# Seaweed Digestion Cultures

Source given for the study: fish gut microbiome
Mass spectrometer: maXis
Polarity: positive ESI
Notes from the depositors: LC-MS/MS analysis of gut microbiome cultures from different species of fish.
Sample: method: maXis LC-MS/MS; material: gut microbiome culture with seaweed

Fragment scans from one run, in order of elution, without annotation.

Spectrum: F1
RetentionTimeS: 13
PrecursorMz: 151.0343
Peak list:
	82.014 (34)
	83.015 (12)
	84.010 (6)
	86.992 (100)
	87.993 (14)
	96.988 (35)
	100.024 (15)
	105.002 (73)
	106.004 (9)
	107.000 (10)
	110.008 (58)
	111.009 (17)
	112.005 (4)
	118.034 (8)
	123.013 (14)
	128.018 (69)
	129.020 (9)
	146.029 (15)

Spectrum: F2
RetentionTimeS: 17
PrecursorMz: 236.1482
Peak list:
	85.028 (2)
	96.987 (2)
	99.979 (4)
	100.111 (7)
	101.008 (3)
	110.975 (2)
	112.005 (2)
	117.990 (3)
	144.100 (13)
	156.976 (2)
	177.078 (2)
	180.895 (2)
	180.913 (2)
	196.898 (2)
	198.925 (2)
	200.927 (4)
	218.935 (2)
	236.148 (100)

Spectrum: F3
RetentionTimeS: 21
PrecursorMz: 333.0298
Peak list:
	113.007 (33)
	127.023 (51)
	131.018 (33)
	139.023 (35)
	145.034 (65)
	153.039 (31)
	157.033 (33)
	159.013 (34)
	171.050 (60)
	177.024 (35)
	181.033 (76)
	199.045 (100)
	201.024 (29)
	209.029 (55)
	215.016 (31)
	217.055 (37)
	227.040 (84)
	245.049 (38)

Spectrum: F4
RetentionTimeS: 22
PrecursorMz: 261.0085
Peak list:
	94.998 (15)
	113.008 (79)
	123.003 (21)
	125.007 (21)
	131.018 (100)
	132.019 (15)
	133.016 (18)
	141.003 (23)
	143.017 (16)
	149.029 (55)
	159.013 (21)
	177.023 (16)
	185.028 (15)
	195.012 (41)
	213.023 (66)
	231.034 (49)
	241.019 (19)
	259.030 (20)

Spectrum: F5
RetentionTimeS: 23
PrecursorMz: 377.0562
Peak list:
	131.018 (10)
	141.003 (10)
	159.014 (16)
	177.023 (16)
	195.015 (7)
	197.029 (7)
	213.024 (17)
	215.038 (6)
	223.007 (16)
	231.033 (13)
	241.019 (70)
	242.020 (12)
	243.019 (9)
	259.029 (100)
	260.030 (17)
	261.028 (14)
	277.040 (47)
	278.040 (10)

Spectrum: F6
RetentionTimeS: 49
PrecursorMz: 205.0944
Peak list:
	91.056 (11)
	115.054 (20)
	117.055 (10)
	117.071 (10)
	118.065 (82)
	119.069 (15)
	130.065 (10)
	132.080 (30)
	133.084 (5)
	142.067 (13)
	143.071 (49)
	144.080 (23)
	146.059 (100)
	147.060 (15)
	159.092 (13)
	170.058 (17)
	188.071 (10)

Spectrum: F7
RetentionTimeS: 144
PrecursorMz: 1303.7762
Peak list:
	85.028 (4)
	97.028 (3)
	127.037 (4)
	145.048 (28)
	163.059 (58)
	164.063 (3)
	289.092 (8)
	325.112 (100)
	326.116 (15)
	327.117 (3)
	487.165 (23)
	488.171 (7)
	489.172 (3)
	649.224 (10)
	650.216 (3)
	811.274 (4)
	812.274 (3)
	973.332 (3)

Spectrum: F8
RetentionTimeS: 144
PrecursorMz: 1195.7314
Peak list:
	85.029 (7)
	127.040 (7)
	145.049 (21)
	146.051 (7)
	163.059 (44)
	289.092 (9)
	290.089 (3)
	325.112 (100)
	326.112 (6)
	327.116 (5)
	487.164 (15)
	488.172 (3)
	649.222 (7)
	650.220 (5)

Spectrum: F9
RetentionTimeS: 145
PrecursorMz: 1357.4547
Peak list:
	85.030 (3)
	97.029 (2)
	127.037 (3)
	145.048 (18)
	163.059 (31)
	289.090 (7)
	325.112 (100)
	326.117 (13)
	327.116 (3)
	451.143 (2)
	487.166 (19)
	488.172 (4)
	489.163 (2)
	649.216 (9)
	650.225 (3)
	811.269 (4)
	812.277 (1)
	975.364 (1)

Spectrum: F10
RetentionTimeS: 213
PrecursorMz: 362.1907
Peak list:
	362.189 (100)

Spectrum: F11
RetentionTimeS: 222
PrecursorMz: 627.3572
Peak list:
	542.010 (5)
	624.034 (23)
	625.048 (3)
	627.357 (100)

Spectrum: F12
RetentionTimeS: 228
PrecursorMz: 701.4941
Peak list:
	701.494 (100)
